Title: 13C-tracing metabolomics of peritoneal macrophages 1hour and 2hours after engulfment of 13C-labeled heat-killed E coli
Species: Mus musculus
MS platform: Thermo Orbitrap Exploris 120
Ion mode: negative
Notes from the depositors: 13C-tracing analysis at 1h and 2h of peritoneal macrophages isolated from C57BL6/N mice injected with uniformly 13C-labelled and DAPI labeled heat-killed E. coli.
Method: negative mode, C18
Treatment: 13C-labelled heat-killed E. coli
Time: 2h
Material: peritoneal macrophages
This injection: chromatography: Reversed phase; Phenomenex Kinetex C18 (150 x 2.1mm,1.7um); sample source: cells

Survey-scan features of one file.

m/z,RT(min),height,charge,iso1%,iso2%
365.290,3.32,1.4e5,-,-,-
781.571,3.32,1.3e5,-,-,-
745.559,3.32,1.3e5,-,-,-
523.341,3.32,1.2e5,-,-,-
718.629,3.32,1.1e5,-,-,-
140.986,3.32,8.8e4,-,-,-
96.020,3.32,8.8e4,-,-,-
337.019,3.32,8.7e4,-,-,-
365.253,3.32,4.7e5,-,-,-
733.434,3.32,2.5e5,-,-,-
91.317,3.32,2.3e5,-,-,-
721.640,3.32,2.3e5,-,-,-
719.633,3.32,1.9e5,-,-,-
717.626,3.32,1.2e5,-,-,-
703.598,3.32,1.2e5,-,-,-
117.933,3.32,1.1e5,-,-,-
755.564,3.32,8.5e4,-,-,-
469.284,3.32,8.1e4,-,-,-
546.239,3.32,6.7e4,-,-,-
295.264,3.33,2.3e5,-,-,-
649.303,3.33,2.3e5,-,-,-
716.623,3.33,7.7e4,-,-,-
100.934,3.33,1.3e5,-,-,-
199.007,3.33,1.1e5,-,-,-
711.479,3.33,9.8e4,-,-,-
83.025,3.34,2.2e5,-,-,-
717.527,3.34,1.9e5,-,-,-
112.999,3.34,1.5e5,-,-,-
871.691,3.34,1.4e5,-,-,-
97.328,3.34,1.1e5,-,-,-
389.287,3.34,1.1e5,-,-,-
305.216,3.34,8.4e4,-,-,-
389.323,3.35,2.2e5,-,-,-
359.296,3.35,1.5e5,-,-,-
699.477,3.35,1.4e5,-,-,-
712.486,3.35,1.1e5,-,-,-
837.487,3.35,1.1e5,-,-,-
309.174,3.35,9.7e4,-,-,-
110.899,3.35,9.5e4,-,-,-
686.471,3.35,9.1e4,-,-,-
